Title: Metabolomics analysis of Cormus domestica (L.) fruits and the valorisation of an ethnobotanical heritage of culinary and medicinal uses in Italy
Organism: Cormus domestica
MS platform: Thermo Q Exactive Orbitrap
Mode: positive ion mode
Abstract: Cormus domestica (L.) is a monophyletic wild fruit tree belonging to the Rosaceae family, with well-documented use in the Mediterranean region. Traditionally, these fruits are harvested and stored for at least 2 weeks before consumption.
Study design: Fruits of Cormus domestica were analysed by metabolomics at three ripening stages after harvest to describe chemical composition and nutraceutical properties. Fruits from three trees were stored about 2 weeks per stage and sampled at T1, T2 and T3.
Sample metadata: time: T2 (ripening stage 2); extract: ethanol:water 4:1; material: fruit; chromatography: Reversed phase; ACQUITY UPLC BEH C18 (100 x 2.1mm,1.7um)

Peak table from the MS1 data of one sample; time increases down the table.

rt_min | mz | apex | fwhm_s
6.20 | 213.148 | 3.4e6 | 4
6.20 | 253.141 | 3.3e6 | 7
6.20 | 230.175 | 2.6e6 | 3
6.20 | 167.106 | 2.3e6 | 7
6.20 | 267.120 | 2.2e6 | 5
6.20 | 515.115 | 1.6e6 | 3
6.20 | 133.101 | 1.2e6 | 4
6.21 | 140.068 | 1.2e6 | 21
6.21 | 235.154 | 1.4e6 | 3
6.21 | 252.180 | 1.1e6 | 3
6.22 | 311.146 | 4.8e6 | 4
6.22 | 257.136 | 4.6e6 | 3
6.22 | 323.146 | 2.3e6 | 4
6.22 | 279.156 | 1.5e6 | 10
6.22 | 334.222 | 1.4e6 | 4
6.22 | 201.037 | 1.1e6 | 202
6.22 | 211.094 | 7.3e6 | 5
6.22 | 195.099 | 1.4e6 | 4
6.23 | 191.143 | 2.4e6 | 6
6.23 | 217.143 | 2.2e6 | 4
6.23 | 283.188 | 2.0e6 | 8
6.23 | 203.127 | 1.2e6 | 4
6.24 | 463.325 | 7.4e6 | 3
6.24 | 134.996 | 5.1e6 | 54
6.24 | 401.214 | 4.5e6 | 4
6.24 | 441.343 | 3.5e6 | 3
6.24 | 126.981 | 2.2e6 | 127
6.24 | 229.141 | 1.8e6 | 4
6.24 | 287.146 | 2.0e6 | 3
6.24 | 211.130 | 1.4e6 | 4
6.25 | 173.985 | 2.5e6 | 17
6.25 | 337.162 | 1.6e6 | 4
6.27 | 169.086 | 2.8e6 | 4
6.27 | 227.128 | 1.7e6 | 3
6.27 | 135.117 | 5.0e6 | 3
6.27 | 350.217 | 4.6e6 | 3
6.27 | 484.330 | 2.8e6 | 2
6.27 | 249.109 | 2.6e6 | 3
6.27 | 371.146 | 2.2e6 | 3
6.27 | 378.236 | 1.7e6 | 2
6.27 | 378.248 | 1.7e6 | 3
6.27 | 495.183 | 1.4e6 | 3
6.28 | 487.215 | 3.9e6 | 3
6.28 | 417.173 | 3.2e6 | 3
6.28 | 171.138 | 2.9e6 | 3
6.28 | 251.125 | 2.3e6 | 9
6.28 | 333.191 | 1.4e6 | 3
6.28 | 417.143 | 1.4e6 | 3
6.28 | 293.136 | 1.3e6 | 12
6.28 | 407.792 | 3.9e6 | 2
6.28 | 143.034 | 1.9e6 | 5
6.28 | 217.180 | 1.5e6 | 4
6.28 | 377.180 | 1.3e6 | 3
6.29 | 396.801 | 6.8e6 | 3
6.29 | 395.191 | 1.5e6 | 3
6.29 | 77.941 | 1.4e6 | 1
6.29 | 306.243 | 3.6e6 | 3
6.29 | 379.232 | 1.8e6 | 5
6.29 | 209.114 | 1.3e6 | 3
6.29 | 211.169 | 1.2e6 | 3
6.30 | 724.569 | 3.8e6 | 5
6.30 | 78.054 | 1.5e6 | 1
6.31 | 368.219 | 4.1e6 | 3
6.31 | 75.500 | 3.0e6 | 2
6.31 | 382.728 | 1.6e6 | 3
6.31 | 763.463 | 1.0e6 | 3
6.31 | 371.216 | 8.6e6 | 3
6.31 | 696.538 | 5.7e6 | 3
6.31 | 77.943 | 4.2e6 | 4
6.31 | 75.500 | 3.6e6 | 2
6.31 | 77.941 | 3.4e6 | 4
6.31 | 717.467 | 2.7e6 | 4
6.31 | 370.716 | 2.4e6 | 3
6.31 | 698.485 | 2.2e6 | 3
6.31 | 114.091 | 2.2e6 | 4
6.31 | 366.714 | 2.1e6 | 3
6.31 | 85.064 | 2.0e6 | 3
6.31 | 369.216 | 1.6e6 | 3
6.31 | 75.612 | 1.4e6 | 3
6.31 | 769.480 | 1.2e6 | 3
6.31 | 375.241 | 1.1e6 | 3
6.32 | 367.219 | 8.5e6 | 3
6.32 | 372.214 | 5.3e6 | 3
6.32 | 78.053 | 1.1e6 | 4
6.32 | 373.213 | 3.2e6 | 3
6.32 | 331.254 | 1.3e6 | 3
6.33 | 167.104 | 4.3e6 | 3
6.33 | 75.499 | 2.9e6 | 3
6.33 | 393.226 | 1.6e6 | 4
6.33 | 235.094 | 4.1e6 | 3
6.33 | 213.112 | 3.5e6 | 3
6.33 | 159.117 | 3.5e6 | 5
6.33 | 177.127 | 3.0e6 | 6
6.33 | 230.138 | 2.1e6 | 3
6.33 | 396.235 | 1.8e6 | 4
6.33 | 217.120 | 1.7e6 | 6
6.35 | 332.258 | 1.3e6 | 3
6.35 | 325.227 | 5.4e6 | 3
6.36 | 195.099 | 1.3e6 | 5
6.37 | 436.217 | 4.5e6 | 3
6.37 | 311.146 | 2.7e6 | 4
6.37 | 115.039 | 1.7e6 | 22
6.37 | 401.180 | 1.3e6 | 3
6.37 | 419.191 | 1.1e6 | 3
6.37 | 441.173 | 6.8e6 | 3
6.38 | 281.172 | 2.9e6 | 3
6.38 | 233.114 | 1.3e6 | 3
6.38 | 383.169 | 1.2e6 | 4
6.38 | 211.132 | 1.1e6 | 3
6.38 | 295.151 | 5.8e6 | 3
6.39 | 337.162 | 1.2e6 | 6
6.40 | 173.985 | 2.7e6 | 8
6.40 | 325.162 | 1.4e6 | 14
6.40 | 209.078 | 1.8e6 | 6
6.40 | 203.049 | 1.1e6 | 5
6.42 | 213.145 | 2.4e6 | 3
6.42 | 281.136 | 1.9e6 | 4
6.42 | 155.143 | 1.7e6 | 3
6.42 | 209.114 | 3.4e6 | 3
6.42 | 487.214 | 2.0e6 | 6
6.42 | 369.188 | 1.7e6 | 12
6.42 | 433.204 | 1.4e6 | 3
6.43 | 293.172 | 1.9e6 | 6
6.43 | 329.243 | 1.2e6 | 3
6.43 | 397.183 | 1.1e6 | 12
6.45 | 293.136 | 2.7e6 | 6
6.45 | 339.141 | 2.3e6 | 4
6.45 | 479.118 | 1.4e6 | 3
6.45 | 331.172 | 1.0e6 | 4
6.46 | 323.146 | 2.9e6 | 4
6.46 | 301.162 | 9.9e6 | 4
6.47 | 529.881 | 8.5e6 | 3
6.47 | 540.872 | 3.6e6 | 3
6.47 | 211.094 | 2.5e6 | 4
6.47 | 453.173 | 2.2e6 | 3
6.47 | 249.146 | 1.6e6 | 4
6.47 | 394.243 | 1.3e6 | 3
6.47 | 233.117 | 1.1e6 | 3
6.47 | 215.164 | 4.1e6 | 3
6.47 | 111.117 | 1.2e6 | 4
6.47 | 179.143 | 1.2e6 | 3
6.48 | 518.890 | 7.9e6 | 3
6.48 | 123.080 | 5.8e6 | 4
6.48 | 609.230 | 1.4e6 | 3
6.48 | 346.263 | 1.3e6 | 2
6.48 | 441.173 | 3.4e6 | 3
6.48 | 249.109 | 2.7e6 | 5
6.48 | 143.106 | 1.1e6 | 9
6.49 | 453.343 | 6.9e6 | 3
6.49 | 464.334 | 5.4e6 | 3
6.49 | 227.128 | 4.1e6 | 5
6.49 | 417.173 | 3.0e6 | 3
6.49 | 436.217 | 1.6e6 | 3
6.49 | 395.191 | 1.4e6 | 3
6.49 | 385.183 | 1.1e6 | 13
6.49 | 387.199 | 1.1e6 | 6
6.50 | 153.127 | 5.9e6 | 4
6.50 | 297.167 | 1.1e6 | 10
6.51 | 283.188 | 1.7e6 | 4
6.51 | 327.141 | 1.6e6 | 4
6.53 | 134.996 | 5.2e6 | 16
6.53 | 403.230 | 2.4e6 | 3
6.53 | 162.991 | 1.3e6 | 17
6.53 | 417.118 | 1.2e6 | 3
6.54 | 133.034 | 9.0e6 | 140
6.54 | 129.052 | 3.5e6 | 14
6.54 | 173.985 | 2.8e6 | 7
6.54 | 130.159 | 8.0e6 | 17
6.54 | 265.023 | 2.8e6 | 15
6.54 | 457.240 | 1.2e6 | 4
6.55 | 401.214 | 3.1e6 | 4
6.55 | 159.080 | 2.3e6 | 3
6.55 | 199.169 | 1.1e6 | 4
6.56 | 241.203 | 2.0e6 | 3
6.56 | 346.222 | 1.3e6 | 3
6.56 | 140.068 | 1.3e6 | 13
6.57 | 323.146 | 6.2e6 | 3
6.57 | 318.191 | 1.6e6 | 3
6.57 | 381.188 | 1.6e6 | 9
6.57 | 302.196 | 1.2e6 | 3
6.57 | 576.409 | 3.9e6 | 2
6.57 | 295.151 | 3.9e6 | 3
6.57 | 213.146 | 3.6e6 | 2
6.57 | 355.172 | 2.2e6 | 2
6.57 | 307.151 | 2.1e6 | 4
6.58 | 263.116 | 9.0e6 | 3
6.58 | 90.976 | 1.6e6 | 15
6.58 | 483.220 | 1.3e6 | 3
6.58 | 411.153 | 1.1e6 | 2
6.58 | 247.063 | 6.2e6 | 3
6.58 | 239.177 | 5.8e6 | 2
6.58 | 259.052 | 4.5e6 | 3
6.58 | 254.057 | 3.4e6 | 3
6.58 | 361.243 | 3.1e6 | 2
6.58 | 393.193 | 3.1e6 | 2
6.58 | 247.139 | 2.9e6 | 3
6.58 | 293.269 | 2.5e6 | 2
6.58 | 215.113 | 1.9e6 | 3
6.58 | 278.081 | 1.9e6 | 3
6.58 | 83.085 | 1.9e6 | 3
